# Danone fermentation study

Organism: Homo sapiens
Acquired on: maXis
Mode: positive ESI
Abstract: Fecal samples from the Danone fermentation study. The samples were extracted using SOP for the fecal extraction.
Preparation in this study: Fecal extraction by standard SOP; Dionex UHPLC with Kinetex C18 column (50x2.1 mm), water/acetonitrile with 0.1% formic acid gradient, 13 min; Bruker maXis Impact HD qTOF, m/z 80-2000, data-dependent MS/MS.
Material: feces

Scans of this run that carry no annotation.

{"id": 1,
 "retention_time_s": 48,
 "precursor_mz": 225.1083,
 "mass": [83.0506, 101.0620, 105.0367, 117.9808, 125.0719, 126.0550, 127.0387, 139.0896, 140.0600, 141.9534, 153.0509, 161.0824, 163.1240, 188.1140, 198.0278, 201.1672, 208.0579, 209.1119, 209.1371, 211.0443, 219.0095, 225.1096],
 "height": [1290, 1521, 1567, 1060, 1521, 7280, 1060, 1245, 1843, 1705, 1060, 1475, 2627, 1290, 1152, 1981, 1475, 1014, 1981, 1613, 1106, 10000]}

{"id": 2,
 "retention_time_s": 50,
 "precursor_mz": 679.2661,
 "mass": [203.0866, 209.0790, 221.1043, 222.0995, 235.0686, 235.9611, 249.0225, 301.1527, 337.1053, 338.1069, 365.1371, 366.1449, 367.1409, 367.1847, 393.1707, 396.1525, 422.4624, 445.1082, 461.0697, 573.1055, 639.1326, 676.3243],
 "height": [608, 416, 416, 400, 400, 448, 496, 512, 6494, 1873, 10000, 2815, 576, 416, 400, 592, 400, 528, 496, 448, 400, 512]}

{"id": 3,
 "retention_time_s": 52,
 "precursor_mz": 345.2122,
 "mass": [105.0329, 118.0851, 138.0437, 148.1190, 163.0742, 164.0802, 176.0710, 179.0081, 183.1172, 184.1077, 190.1121, 201.1226, 211.1035, 214.1298, 219.0202, 228.1064, 240.0564, 285.1253, 304.0487, 331.0563, 343.0934, 343.1846],
 "height": [1219, 847, 703, 558, 10000, 2458, 558, 599, 1136, 744, 537, 889, 579, 620, 579, 620, 723, 558, 847, 640, 744, 806]}

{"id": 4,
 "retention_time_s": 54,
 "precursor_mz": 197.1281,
 "mass": [95.0829, 107.0303, 111.0535, 121.0290, 121.0805, 128.0194, 133.0726, 134.1034, 136.9263, 138.0545, 149.0709, 150.0540, 151.0404, 151.1272, 165.0515, 169.0179, 175.0509, 178.0464, 179.0680, 179.1168, 193.0555, 197.1300],
 "height": [517, 345, 448, 4070, 1000, 586, 483, 431, 742, 327, 379, 862, 431, 1483, 310, 345, 500, 379, 379, 3518, 569, 10000]}

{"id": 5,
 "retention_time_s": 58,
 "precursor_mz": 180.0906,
 "mass": [91.0570, 98.9855, 109.0351, 118.0468, 118.0935, 124.0523, 125.0890, 143.1047, 144.0601, 147.0441, 162.0780, 163.0656, 164.0654, 165.0901, 169.0610, 170.0809, 171.0861, 172.0210, 172.0885, 173.0519, 178.0367, 180.0908],
 "height": [487, 535, 608, 1460, 535, 2700, 584, 2092, 1313, 511, 1265, 706, 535, 389, 803, 608, 7300, 974, 462, 779, 730, 10000]}

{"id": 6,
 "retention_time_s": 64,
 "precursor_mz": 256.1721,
 "mass": [88.9802, 89.0590, 114.1302, 119.8328, 129.9498, 133.0874, 134.0905, 151.0946, 153.0920, 163.0440, 169.0669, 177.1120, 181.0583, 183.9826, 191.0689, 193.0888, 195.1215, 215.0581, 238.0264, 238.1832, 239.1497, 240.1494],
 "height": [412, 1896, 316, 385, 357, 1538, 769, 742, 385, 330, 412, 1635, 385, 412, 371, 467, 467, 439, 385, 385, 10000, 549]}

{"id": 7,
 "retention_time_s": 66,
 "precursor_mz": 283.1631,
 "mass": [85.0293, 97.0649, 105.0266, 113.0496, 116.9606, 117.0615, 123.0401, 141.0539, 144.0255, 162.0634, 164.0692, 177.0909, 181.0629, 183.1112, 184.1132, 196.9634, 211.9944, 232.7549, 258.9175, 269.1381, 270.0767, 283.1654],
 "height": [484, 611, 716, 569, 463, 547, 463, 526, 674, 652, 821, 674, 611, 1305, 695, 484, 611, 716, 1242, 947, 611, 10000]}

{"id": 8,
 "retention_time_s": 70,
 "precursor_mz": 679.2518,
 "mass": [113.0557, 143.0727, 213.8675, 290.8688, 336.9287, 336.9824, 337.1042, 338.1036, 339.1025, 362.9154, 365.1358, 366.1387, 367.1514, 368.1586, 391.0932, 465.9894, 475.1450, 479.1774, 491.1412, 553.3157, 641.0962, 677.3084],
 "height": [520, 878, 406, 439, 569, 536, 4553, 1236, 618, 439, 10000, 2261, 488, 504, 520, 520, 471, 406, 520, 439, 423, 439]}

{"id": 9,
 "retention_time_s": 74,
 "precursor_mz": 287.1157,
 "mass": [129.0684, 146.0824, 151.0743, 158.0513, 161.0489, 172.0393, 181.0827, 181.1082, 182.0586, 183.2022, 185.0773, 189.1039, 193.0336, 196.1012, 203.0794, 206.0876, 213.0895, 226.0914, 228.0659, 267.1467, 285.1540, 287.1149],
 "height": [526, 458, 441, 441, 475, 747, 458, 526, 475, 492, 679, 560, 475, 458, 543, 441, 475, 577, 849, 1069, 2123, 10000]}

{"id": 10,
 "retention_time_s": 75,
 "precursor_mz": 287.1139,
 "mass": [126.0927, 131.0535, 138.0375, 166.0768, 184.0733, 196.0890, 199.0756, 216.0812, 222.0600, 240.1222, 241.1000, 242.0911, 245.1104, 249.0654, 252.0702, 261.0749, 269.1778, 280.9564, 282.0981, 285.1260, 285.1576, 287.1149],
 "height": [422, 652, 748, 499, 959, 461, 557, 442, 576, 480, 537, 442, 442, 537, 537, 883, 691, 576, 672, 499, 2590, 10000]}

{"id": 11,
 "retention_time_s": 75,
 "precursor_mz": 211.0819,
 "mass": [83.0609, 85.0460, 98.0575, 117.0558, 126.0680, 129.0646, 136.9314, 138.0704, 139.0371, 149.0614, 150.0620, 152.0730, 154.0580, 160.0678, 165.0566, 165.0908, 175.1503, 176.9748, 194.0744, 203.0565, 204.9807, 211.0823],
 "height": [535, 988, 453, 453, 844, 453, 555, 453, 555, 7529, 1091, 453, 967, 515, 597, 1193, 535, 617, 453, 535, 535, 10000]}

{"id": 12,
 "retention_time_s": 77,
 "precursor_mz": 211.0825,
 "mass": [84.0840, 86.1001, 98.9738, 105.0331, 121.0960, 126.0653, 137.0322, 138.0316, 149.0235, 149.0606, 150.0585, 154.0638, 155.0715, 163.1135, 169.0872, 177.0914, 180.0503, 183.1165, 193.0043, 195.1225, 196.0622, 211.0847],
 "height": [850, 649, 716, 4719, 671, 828, 693, 604, 984, 6265, 1096, 962, 582, 604, 739, 984, 939, 604, 604, 582, 693, 10000]}

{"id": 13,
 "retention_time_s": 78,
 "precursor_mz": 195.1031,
 "mass": [116.9665, 127.0710, 129.1015, 132.0905, 134.0802, 135.0423, 136.0475, 152.0490, 153.0903, 159.1064, 164.0731, 170.9694, 172.9512, 172.9746, 179.1165, 195.1021],
 "height": [2118, 2588, 2588, 2000, 2588, 2352, 2352, 2118, 2705, 2234, 3530, 3059, 2352, 2000, 2234, 10000]}

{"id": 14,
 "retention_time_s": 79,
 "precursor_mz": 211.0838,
 "mass": [105.0339, 106.8860, 112.0884, 115.0491, 133.0842, 135.9920, 139.0397, 140.0362, 149.0601, 150.0632, 154.0636, 161.0503, 165.0718, 167.0893, 170.9222, 175.0975, 192.0994, 192.9662, 196.0572, 197.0611, 204.9835, 211.0820],
 "height": [2090, 341, 418, 820, 310, 341, 712, 294, 4258, 310, 959, 511, 511, 449, 371, 263, 387, 356, 1115, 263, 480, 10000]}

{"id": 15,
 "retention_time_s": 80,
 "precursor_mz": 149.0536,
 "mass": [77.0360, 99.0061, 104.9905, 105.0333, 132.0821],
 "height": [1045, 784, 933, 10000, 896]}

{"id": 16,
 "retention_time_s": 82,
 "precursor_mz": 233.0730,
 "mass": [105.0323, 115.0584, 133.0990, 134.0807, 139.0157, 148.9907, 160.9875, 168.1410, 173.0947, 189.0207, 205.0644, 205.9981, 209.0615, 211.0192, 217.1438, 226.9519, 228.0693],
 "height": [10000, 3115, 3933, 3441, 5082, 3441, 3607, 5245, 3115, 5245, 2950, 4918, 5411, 2950, 4918, 3770, 4097]}

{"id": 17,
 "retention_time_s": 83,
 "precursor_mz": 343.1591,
 "mass": [105.0336, 106.0371, 131.0176, 163.0753, 164.0804, 165.0851, 169.0614, 182.0203, 183.1148, 184.0312, 203.0722, 213.1010, 220.1025, 228.1105, 228.1404, 241.1282, 271.0394, 279.1406, 280.0868, 302.1211, 326.1802, 341.0919],
 "height": [4741, 1088, 325, 10000, 2419, 519, 390, 373, 406, 325, 665, 325, 536, 390, 357, 454, 682, 373, 665, 406, 714, 406]}

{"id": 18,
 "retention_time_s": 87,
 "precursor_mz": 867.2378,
 "mass": [123.0443, 266.2946, 291.0866, 292.0904, 295.0092, 322.0239, 380.0421, 423.1306, 425.1342, 441.6671, 445.1069, 445.7786, 446.1354, 453.4171, 492.8330, 493.1423, 508.1510, 522.9175, 650.2536, 696.8193, 716.0770, 746.9332],
 "height": [1038, 1353, 1761, 818, 1132, 818, 755, 3835, 786, 786, 10000, 1006, 1447, 786, 912, 755, 786, 849, 849, 849, 786, 881]}

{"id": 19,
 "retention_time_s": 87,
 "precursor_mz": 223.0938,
 "mass": [105.0345, 109.0687, 124.0764, 138.0680, 143.1028, 149.1013, 151.0969, 166.1194, 186.0948, 204.9050, 208.0622, 217.0406, 223.0955],
 "height": [273, 239, 239, 273, 193, 398, 250, 239, 205, 182, 205, 239, 10000]}

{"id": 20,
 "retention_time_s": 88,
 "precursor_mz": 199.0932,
 "mass": [97.0661, 155.0723, 155.1032, 156.9604, 156.9791, 158.9616, 174.9696, 177.0327, 180.0728, 181.0843, 181.1572, 183.0993, 199.0931],
 "height": [541, 912, 883, 769, 854, 854, 1538, 798, 741, 2878, 769, 684, 10000]}

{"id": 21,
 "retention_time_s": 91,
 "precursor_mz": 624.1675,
 "mass": [163.0486, 199.0951, 202.0186, 202.0478, 218.0101, 239.0549, 254.0352, 279.0940, 283.1555, 289.1348, 291.0991, 309.0974, 337.1039, 349.0370, 365.1428, 377.0903, 441.0615, 443.0712, 444.1292, 445.1110, 446.1178, 622.0216],
 "height": [709, 877, 746, 10000, 634, 597, 1829, 671, 709, 634, 1288, 634, 728, 616, 1530, 616, 578, 634, 597, 6733, 1194, 3694]}

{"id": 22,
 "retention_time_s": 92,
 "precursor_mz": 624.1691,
 "mass": [139.0413, 165.0539, 180.0705, 200.9324, 202.0023, 202.0470, 203.0538, 220.0632, 236.0235, 272.0423, 283.1530, 289.0250, 291.0886, 292.0773, 313.1701, 365.1346, 418.1315, 445.1111, 446.1118, 487.1356, 589.1803, 622.0187],
 "height": [1506, 822, 514, 685, 822, 10000, 1901, 616, 685, 651, 634, 582, 1849, 479, 736, 1523, 514, 7876, 1284, 479, 479, 3064]}

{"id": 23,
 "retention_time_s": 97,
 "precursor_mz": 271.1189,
 "mass": [105.0332, 128.9883, 129.0662, 139.0344, 144.0293, 169.0648, 179.0354, 182.1438, 183.0325, 189.0114, 212.0677, 213.0493, 215.0264, 225.1268, 228.1152, 230.9934, 240.0473, 249.0601, 253.1551, 269.0342, 269.1449, 271.1173],
 "height": [844, 1317, 720, 2386, 638, 679, 659, 699, 823, 741, 1996, 699, 720, 720, 1914, 597, 3147, 1501, 1091, 782, 1008, 10000]}

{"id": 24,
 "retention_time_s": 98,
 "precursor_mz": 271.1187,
 "mass": [128.0240, 128.9454, 139.0367, 143.0629, 156.0856, 158.0653, 170.8624, 174.0268, 182.0457, 183.0284, 185.9967, 194.0660, 210.0766, 212.0761, 213.0361, 227.0836, 228.1143, 229.1214, 240.0481, 245.0332, 249.0492, 271.1190],
 "height": [660, 680, 1160, 720, 620, 640, 620, 660, 680, 760, 820, 980, 1220, 840, 880, 840, 2100, 1200, 2120, 680, 1340, 10000]}

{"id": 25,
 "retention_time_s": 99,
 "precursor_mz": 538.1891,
 "mass": [85.0287, 188.0398, 205.0451, 225.1145, 227.0164, 227.1023, 233.0829, 240.0125, 245.0407, 303.0851, 304.0887, 305.1000, 337.1057, 338.1081, 339.1126, 339.1382, 366.1203, 377.0459, 411.0669, 427.1168, 435.1248, 505.0699],
 "height": [522, 368, 332, 486, 475, 415, 356, 332, 320, 1946, 439, 510, 10000, 2467, 818, 510, 510, 463, 380, 380, 475, 344]}

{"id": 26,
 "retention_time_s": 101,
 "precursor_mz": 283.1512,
 "mass": [79.0498, 102.0553, 125.0599, 153.1263, 160.9923, 179.0167, 194.1219, 199.0261, 205.2040, 207.0651, 207.1176, 238.1277, 241.1665, 258.0301, 261.1130, 264.0941, 265.1206, 265.1464, 266.1400, 268.1563, 281.1366, 283.1519],
 "height": [634, 588, 588, 520, 588, 565, 1131, 588, 611, 565, 679, 1086, 814, 814, 792, 950, 1177, 656, 905, 634, 1289, 10000]}

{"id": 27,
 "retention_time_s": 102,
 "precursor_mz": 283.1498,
 "mass": [99.0769, 105.0343, 114.0613, 125.0739, 135.0570, 142.1047, 152.1420, 173.0439, 175.1215, 195.1348, 201.0601, 222.0854, 222.1237, 235.0524, 248.1748, 259.0715, 264.1581, 265.0674, 265.1406, 265.2469, 267.1412, 283.1516],
 "height": [413, 664, 431, 485, 431, 449, 413, 449, 629, 395, 467, 377, 395, 682, 503, 359, 377, 575, 1293, 629, 592, 10000]}

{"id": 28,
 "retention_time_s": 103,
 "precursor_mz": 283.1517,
 "mass": [91.0386, 91.0533, 95.0496, 147.0711, 149.0996, 151.0726, 168.0616, 177.0202, 183.1550, 208.0880, 210.0497, 217.0332, 221.0491, 221.1769, 223.0936, 224.2682, 239.1168, 241.0632, 253.0641, 260.0892, 265.1425, 283.1529],
 "height": [580, 1091, 603, 534, 649, 905, 557, 603, 696, 580, 580, 580, 649, 673, 557, 765, 742, 742, 557, 603, 1044, 10000]}

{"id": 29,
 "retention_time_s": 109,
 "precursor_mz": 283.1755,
 "mass": [89.0593, 90.0680, 107.0679, 114.0693, 116.0715, 130.0476, 133.0849, 134.0897, 163.0815, 177.1123, 178.1233, 193.1399, 197.1308, 217.0718, 221.1391, 236.1645, 239.1474, 250.1055, 265.1478, 272.7779, 277.0674, 283.1726],
 "height": [10000, 467, 467, 712, 381, 369, 7788, 712, 491, 1769, 467, 553, 504, 725, 798, 418, 1376, 418, 381, 491, 393, 6289]}

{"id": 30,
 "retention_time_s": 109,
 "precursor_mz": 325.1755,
 "mass": [83.0533, 101.0610, 112.0773, 129.0263, 146.0975, 161.0644, 199.1828, 207.1128, 208.1063, 225.1245, 269.0659, 273.1140, 278.2127, 278.9920, 280.1720, 285.1238, 295.1464, 300.1866, 307.0690, 309.0895, 323.1277, 325.1748],
 "height": [349, 504, 333, 287, 240, 248, 356, 2993, 395, 434, 264, 256, 240, 256, 279, 403, 295, 256, 287, 240, 349, 10000]}

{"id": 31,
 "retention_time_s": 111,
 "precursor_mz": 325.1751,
 "mass": [114.0629, 129.1026, 130.0927, 140.0694, 153.1039, 156.0806, 181.0412, 182.0738, 182.0913, 189.1031, 207.1156, 217.0611, 219.0746, 252.3035, 268.9420, 275.1478, 280.1576, 291.1765, 307.1721, 315.1087, 323.1677, 325.1739],
 "height": [499, 1231, 533, 566, 549, 582, 582, 632, 765, 516, 1464, 499, 499, 715, 533, 549, 649, 616, 665, 549, 516, 10000]}

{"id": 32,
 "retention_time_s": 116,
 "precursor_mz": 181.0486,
 "mass": [93.0321, 97.9645, 97.9907, 111.0882, 121.0644, 123.0747, 125.0619, 136.0727, 136.9322, 137.0607, 149.0419, 153.0166, 154.0580, 157.0429, 159.0561, 159.9696, 163.0770, 165.0935, 167.0513, 179.0771, 181.0487],
 "height": [591, 618, 914, 995, 726, 860, 591, 591, 779, 538, 887, 753, 591, 860, 887, 833, 1801, 565, 591, 618, 10000]}

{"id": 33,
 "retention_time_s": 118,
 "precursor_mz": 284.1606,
 "mass": [84.0795, 100.1217, 112.1090, 114.0654, 133.1021, 148.0683, 155.9621, 165.1396, 172.1391, 177.0973, 193.1328, 194.0482, 194.1134, 217.0214, 220.0851, 225.1754, 251.2100, 260.0211, 267.1247, 267.1667, 282.1414, 284.1565],
 "height": [1940, 646, 711, 10000, 754, 797, 582, 1918, 884, 603, 5020, 603, 582, 582, 1121, 625, 668, 862, 690, 991, 690, 8511]}

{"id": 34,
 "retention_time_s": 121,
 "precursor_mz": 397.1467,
 "mass": [123.0418, 148.0623, 167.0710, 195.1456, 196.0375, 199.0583, 209.0546, 209.0786, 210.0791, 215.1352, 235.1139, 236.1012, 265.1337, 269.0575, 290.0776, 312.1513, 313.1079, 341.1643, 345.1353, 362.9778, 395.0911, 397.1465],
 "height": [378, 432, 3015, 324, 378, 324, 476, 5610, 519, 659, 346, 357, 324, 540, 681, 367, 422, 335, 411, 389, 346, 10000]}

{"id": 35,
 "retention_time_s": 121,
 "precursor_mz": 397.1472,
 "mass": [86.0945, 149.0587, 150.0894, 167.0718, 179.0696, 185.0332, 186.1170, 187.1481, 203.0709, 207.0377, 209.0780, 234.0794, 253.3073, 313.6585, 345.1267, 356.0919, 369.6689, 379.7101, 380.1680, 385.6764, 395.1180, 397.1477],
 "height": [392, 665, 380, 2542, 356, 368, 451, 629, 463, 380, 3491, 392, 570, 451, 404, 368, 404, 404, 665, 404, 487, 10000]}

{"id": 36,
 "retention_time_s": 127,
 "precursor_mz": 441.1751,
 "mass": [85.0283, 101.0732, 118.0917, 120.0783, 129.0556, 136.0751, 140.1114, 173.1297, 181.1043, 183.0744, 217.1206, 233.0742, 259.0955, 297.1678, 341.6966, 343.0880, 355.1864, 383.1572, 428.1721, 433.6760, 439.2115, 441.1724],
 "height": [1233, 609, 563, 472, 518, 867, 472, 487, 518, 715, 746, 578, 502, 624, 609, 867, 578, 715, 487, 822, 1506, 10000]}

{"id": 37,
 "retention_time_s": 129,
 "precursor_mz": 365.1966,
 "mass": [86.0967, 105.0354, 115.0379, 140.0847, 147.1143, 154.0600, 157.0958, 157.1361, 196.0611, 209.1272, 255.1731, 283.1786, 291.0677, 301.1845, 302.1876, 319.1469, 329.1100, 346.1411, 347.1912, 348.1927, 363.0980, 363.1659],
 "height": [2309, 1354, 2349, 1433, 1433, 1474, 1553, 2071, 1433, 1394, 3745, 1513, 1394, 4302, 2588, 1474, 1951, 1474, 1433, 1513, 1433, 10000]}

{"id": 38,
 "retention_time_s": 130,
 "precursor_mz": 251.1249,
 "mass": [86.0938, 89.0426, 102.0944, 119.0839, 129.1003, 130.0644, 143.1033, 147.1209, 159.1198, 163.0574, 185.0400, 186.0902, 192.0592, 203.0157, 204.1123, 206.1166, 208.9734, 215.1350, 219.1109, 235.1453, 239.0659, 251.1251],
 "height": [904, 341, 474, 311, 341, 667, 459, 326, 341, 415, 415, 682, 533, 341, 415, 341, 400, 370, 326, 593, 637, 10000]}

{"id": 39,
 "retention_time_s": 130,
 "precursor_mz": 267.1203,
 "mass": [99.0474, 112.0422, 128.0773, 132.0462, 132.1035, 137.0982, 147.0497, 161.0581, 180.1590, 181.0569, 209.1227, 211.1350, 212.1212, 220.1497, 233.1221, 238.1258, 246.0291, 249.1428, 251.1772, 257.0495, 265.1451, 267.1200],
 "height": [569, 948, 512, 645, 1157, 968, 797, 645, 911, 626, 550, 683, 702, 531, 1271, 531, 607, 1442, 683, 1082, 1025, 10000]}

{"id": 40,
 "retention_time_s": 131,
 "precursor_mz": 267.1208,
 "mass": [120.0778, 123.0839, 145.0502, 147.0690, 152.1354, 167.0352, 175.1118, 189.1311, 190.1127, 192.1507, 208.1122, 209.1319, 213.0088, 213.0540, 215.1504, 222.0851, 231.1408, 249.1228, 249.1639, 251.1344, 251.1752, 267.1215],
 "height": [679, 1245, 837, 769, 634, 679, 1018, 995, 746, 1561, 679, 1199, 792, 769, 792, 1312, 611, 634, 860, 1267, 634, 10000]}

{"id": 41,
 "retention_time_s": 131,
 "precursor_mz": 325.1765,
 "mass": [84.0831, 85.1037, 112.0751, 120.0781, 125.0691, 126.0560, 140.0716, 179.0801, 184.0119, 191.0794, 207.1162, 208.1239, 217.0775, 224.0791, 225.1221, 247.0860, 265.1537, 306.1786, 307.1637, 323.1475, 323.1832, 325.1762],
 "height": [220, 172, 207, 290, 185, 356, 251, 172, 167, 180, 431, 259, 290, 180, 2028, 237, 321, 180, 347, 726, 220, 10000]}

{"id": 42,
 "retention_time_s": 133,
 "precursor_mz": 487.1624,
 "mass": [86.0975, 120.0771, 143.1139, 173.0973, 186.0985, 187.0645, 209.0821, 217.0743, 231.0225, 243.1431, 261.1382, 265.0772, 269.1565, 279.0736, 299.1483, 301.0728, 301.1158, 302.0711, 303.0672, 392.1614, 458.2245, 484.2339],
 "height": [645, 564, 712, 510, 429, 443, 4509, 456, 631, 510, 698, 456, 671, 550, 899, 10000, 577, 2094, 1194, 564, 510, 550]}

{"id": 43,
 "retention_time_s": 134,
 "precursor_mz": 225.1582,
 "mass": [95.0861, 105.0322, 122.0858, 136.0996, 149.0973, 165.1255, 179.0797, 179.1556, 179.2229, 180.1573, 205.0089, 207.1025, 207.1488, 208.1511, 209.1604, 225.1600],
 "height": [128, 90, 62, 59, 139, 64, 59, 583, 72, 149, 62, 75, 2959, 433, 83, 10000]}

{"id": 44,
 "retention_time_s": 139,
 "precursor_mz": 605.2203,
 "mass": [120.0692, 143.0759, 171.0725, 177.0529, 181.0480, 211.1049, 234.0082, 245.0773, 250.1143, 270.1181, 275.0114, 283.1494, 333.0836, 365.1467, 380.1341, 382.1564, 402.8717, 410.1832, 443.1728, 446.6600, 550.9941, 605.2276],
 "height": [887, 1122, 887, 914, 1254, 887, 940, 1018, 1357, 1201, 887, 1044, 992, 1305, 887, 914, 966, 940, 966, 887, 1044, 10000]}

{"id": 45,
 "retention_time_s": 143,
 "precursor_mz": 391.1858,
 "mass": [155.1128, 156.0988, 197.0821, 207.1028, 215.1467, 243.0852, 261.1193, 273.1234, 274.1147, 277.1779, 283.0214, 291.1347, 329.1217, 344.0803, 356.1084, 371.2523, 374.1702, 375.2149, 379.0950, 389.1696, 389.2056, 391.1848],
 "height": [401, 390, 528, 1044, 378, 436, 447, 2443, 493, 378, 459, 917, 459, 436, 378, 539, 436, 424, 562, 734, 470, 10000]}

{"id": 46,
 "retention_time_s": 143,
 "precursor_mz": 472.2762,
 "mass": [86.0945, 89.0627, 99.0455, 111.0414, 123.0420, 127.0321, 133.0830, 151.0397, 151.0988, 177.0997, 183.0640, 189.0715, 205.0461, 209.0853, 229.0557, 283.1515, 350.0693, 378.2114, 412.2302, 455.1939, 455.2486, 456.2547],
 "height": [1040, 1252, 993, 1442, 1205, 969, 2317, 1537, 1229, 1064, 1537, 945, 875, 922, 898, 1111, 922, 969, 898, 1608, 10000, 3853]}

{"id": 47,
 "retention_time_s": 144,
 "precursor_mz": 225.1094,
 "mass": [99.0416, 101.0615, 105.0323, 107.0854, 121.0324, 121.0998, 125.0622, 142.0881, 151.1147, 154.0652, 161.0818, 167.1038, 179.1507, 180.0981, 183.0835, 189.1266, 198.1155, 199.1167, 208.1418, 209.1714, 222.1710, 225.1113],
 "height": [854, 779, 1055, 678, 704, 678, 804, 930, 628, 628, 704, 980, 905, 829, 804, 704, 653, 905, 1633, 653, 603, 10000]}

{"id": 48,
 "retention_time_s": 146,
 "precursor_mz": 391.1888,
 "mass": [120.0778, 126.0900, 132.0836, 136.0728, 173.0700, 198.1210, 201.0820, 205.0984, 207.0988, 229.1304, 229.1551, 231.1335, 233.1324, 245.1326, 253.1507, 272.1868, 273.1226, 274.1240, 291.1382, 300.1700, 389.1803, 391.1900],
 "height": [475, 464, 545, 602, 545, 637, 464, 429, 487, 568, 579, 498, 522, 1055, 429, 429, 776, 846, 614, 660, 742, 10000]}

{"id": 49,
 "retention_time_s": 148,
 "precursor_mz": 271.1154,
 "mass": [106.0433, 135.1530, 149.0980, 157.0765, 159.0798, 165.0726, 174.9889, 175.0926, 181.0065, 193.1331, 207.0836, 212.0723, 225.0815, 229.0158, 233.1107, 235.1032, 235.1327, 237.1069, 238.0806, 247.0265, 256.1189, 271.1156],
 "height": [282, 159, 215, 164, 143, 195, 174, 169, 179, 195, 164, 148, 148, 389, 148, 148, 148, 164, 159, 1465, 159, 10000]}

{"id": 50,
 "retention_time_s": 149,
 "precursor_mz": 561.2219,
 "mass": [167.0718, 195.0342, 213.0433, 231.0530, 231.1027, 232.0574, 249.0641, 250.0660, 301.1176, 323.1425, 337.1054, 385.1602, 387.0544, 387.0856, 387.1331, 388.1356, 389.1339, 403.1179, 405.1361, 406.1436, 559.2380, 559.2920],
 "height": [764, 631, 1730, 2505, 339, 382, 2910, 249, 222, 245, 1321, 378, 242, 277, 10000, 1675, 674, 230, 253, 335, 273, 277]}

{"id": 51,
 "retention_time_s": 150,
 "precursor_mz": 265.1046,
 "mass": [86.0871, 109.1126, 125.0878, 139.0750, 145.0796, 147.0852, 148.0102, 176.0717, 177.0584, 180.0947, 197.0143, 197.0364, 207.0797, 207.0994, 213.1177, 215.0216, 243.8083, 246.0992, 248.0915, 248.1663, 249.1130, 265.1038],
 "height": [283, 304, 283, 385, 294, 344, 344, 324, 283, 334, 364, 304, 789, 830, 283, 952, 526, 314, 304, 304, 992, 10000]}

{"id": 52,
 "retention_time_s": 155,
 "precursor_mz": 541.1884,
 "mass": [87.0447, 167.0707, 180.0948, 181.0477, 182.0601, 244.1359, 276.1428, 299.1410, 305.1630, 329.0538, 329.0885, 337.1021, 365.0985, 365.1404, 389.1436, 435.1130, 441.1408, 480.1963, 523.2791, 539.2460, 539.2683, 541.1903],
 "height": [979, 738, 587, 1024, 693, 587, 1054, 798, 768, 708, 1054, 753, 572, 903, 587, 587, 663, 572, 994, 813, 1009, 10000]}

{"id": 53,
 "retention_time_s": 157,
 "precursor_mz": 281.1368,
 "mass": [127.0426, 130.0422, 135.0896, 137.0962, 139.0369, 149.0570, 153.0617, 161.1328, 163.0858, 165.0877, 181.0832, 181.1245, 183.1008, 215.0596, 216.0870, 222.1346, 223.0996, 225.0936, 265.1412, 279.1237, 279.1707, 281.1365],
 "height": [500, 311, 283, 490, 782, 377, 424, 311, 292, 509, 292, 311, 396, 283, 311, 339, 481, 273, 698, 320, 820, 10000]}

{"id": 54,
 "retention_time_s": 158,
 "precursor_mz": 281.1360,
 "mass": [95.0517, 123.0442, 125.0593, 126.0921, 129.0522, 137.0564, 145.0706, 147.0369, 147.0798, 153.0377, 195.1051, 202.1485, 207.0684, 209.0748, 253.1414, 259.0950, 262.1450, 263.1437, 265.1441, 269.0989, 274.1686, 281.1361],
 "height": [591, 867, 959, 627, 591, 664, 591, 959, 591, 572, 793, 609, 572, 591, 572, 793, 756, 646, 904, 591, 959, 10000]}

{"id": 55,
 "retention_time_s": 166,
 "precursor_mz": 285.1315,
 "mass": [126.0965, 137.1018, 154.1012, 169.0932, 171.0036, 177.0879, 185.0765, 205.1188, 211.0961, 213.1572, 221.0448, 226.0107, 228.0824, 251.1275, 252.1742, 265.1491, 265.1939, 268.1949, 277.1350, 283.1347, 283.1648, 285.1299],
 "height": [1098, 1145, 864, 1589, 748, 1052, 771, 748, 724, 1191, 748, 841, 958, 818, 1940, 1262, 1098, 841, 818, 1052, 748, 10000]}

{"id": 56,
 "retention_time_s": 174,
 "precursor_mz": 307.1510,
 "mass": [126.0943, 131.0490, 135.0793, 140.9902, 145.0682, 147.1179, 161.0728, 176.0390, 180.1038, 181.1010, 182.0860, 185.0383, 205.0888, 222.1176, 223.0521, 232.0813, 237.0381, 243.0698, 252.0740, 289.1444, 305.1295, 307.1517],
 "height": [443, 284, 501, 284, 334, 626, 284, 426, 576, 317, 426, 401, 584, 443, 292, 317, 309, 776, 342, 476, 317, 10000]}

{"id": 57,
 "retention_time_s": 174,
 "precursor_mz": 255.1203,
 "mass": [87.0460, 89.0665, 135.0258, 137.0227, 137.0965, 143.0727, 143.0883, 145.0993, 149.0704, 180.0961, 193.0480, 194.0464, 195.0853, 197.0721, 205.0840, 209.0481, 209.1186, 213.0710, 236.1822, 245.0640, 252.0633, 255.1220],
 "height": [720, 635, 869, 635, 593, 635, 678, 720, 911, 805, 593, 614, 593, 614, 614, 614, 720, 890, 614, 614, 699, 10000]}

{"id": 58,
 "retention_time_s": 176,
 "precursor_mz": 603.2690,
 "mass": [209.0487, 227.0590, 245.0695, 246.0731, 263.0804, 264.0840, 281.0909, 415.1638, 416.1677, 417.1681, 433.1746],
 "height": [391, 1456, 3379, 264, 3779, 435, 254, 10000, 2169, 345, 594]}

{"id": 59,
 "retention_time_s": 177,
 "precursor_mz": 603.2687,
 "mass": [209.0497, 227.0587, 228.0625, 245.0697, 246.0732, 263.0807, 264.0844, 281.0897, 415.1642, 416.1677, 417.1695, 419.1600, 433.1748],
 "height": [492, 1510, 213, 3369, 348, 4062, 336, 274, 10000, 1832, 452, 220, 633]}

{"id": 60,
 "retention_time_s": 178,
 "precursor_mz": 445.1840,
 "mass": [86.0963, 99.0446, 123.0774, 132.1006, 135.1155, 145.1014, 146.0948, 160.0781, 180.0785, 181.0484, 203.0759, 205.0635, 219.0171, 228.0868, 257.1302, 265.1144, 277.1297, 283.1417, 317.1437, 443.1334, 443.2443, 445.1844],
 "height": [565, 507, 449, 668, 495, 530, 484, 449, 449, 507, 622, 518, 530, 507, 576, 530, 484, 449, 1037, 1106, 876, 10000]}

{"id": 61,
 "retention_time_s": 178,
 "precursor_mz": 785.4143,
 "mass": [137.0568, 167.0674, 211.1708, 299.0911, 327.1553, 331.1404, 367.1418, 395.2113, 409.2227, 414.1806, 420.1749, 429.1764, 445.1800, 459.1666, 519.2559, 599.2703, 600.2808, 767.2870, 781.4713, 782.4618, 783.4420, 785.4163],
 "height": [383, 317, 359, 257, 305, 257, 269, 335, 263, 269, 275, 395, 998, 257, 275, 1207, 657, 347, 759, 706, 287, 10000]}

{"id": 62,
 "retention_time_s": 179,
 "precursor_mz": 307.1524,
 "mass": [111.0711, 116.0717, 121.0934, 123.0793, 126.0897, 129.0594, 138.0836, 162.1295, 163.1501, 167.0668, 180.1037, 181.0517, 181.0837, 181.1073, 245.0152, 263.1747, 271.1901, 276.0778, 290.2477, 291.1641, 305.1397, 307.1494],
 "height": [453, 406, 406, 382, 931, 406, 346, 394, 346, 549, 3149, 370, 370, 585, 382, 358, 430, 358, 453, 1098, 1420, 10000]}

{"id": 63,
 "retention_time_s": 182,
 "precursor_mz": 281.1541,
 "mass": [107.0494, 108.0510, 117.0752, 120.0816, 121.0627, 133.0641, 134.0674, 145.0662, 147.0817, 148.0855, 161.0944, 173.0962, 177.0109, 185.0495, 187.1114, 188.1148, 259.0735, 263.1318, 268.0976, 269.0985, 270.0990, 281.1532],
 "height": [10000, 805, 641, 1011, 1035, 5840, 1299, 772, 4133, 1002, 1002, 1183, 1093, 847, 6064, 945, 477, 477, 7642, 501, 477, 6318]}
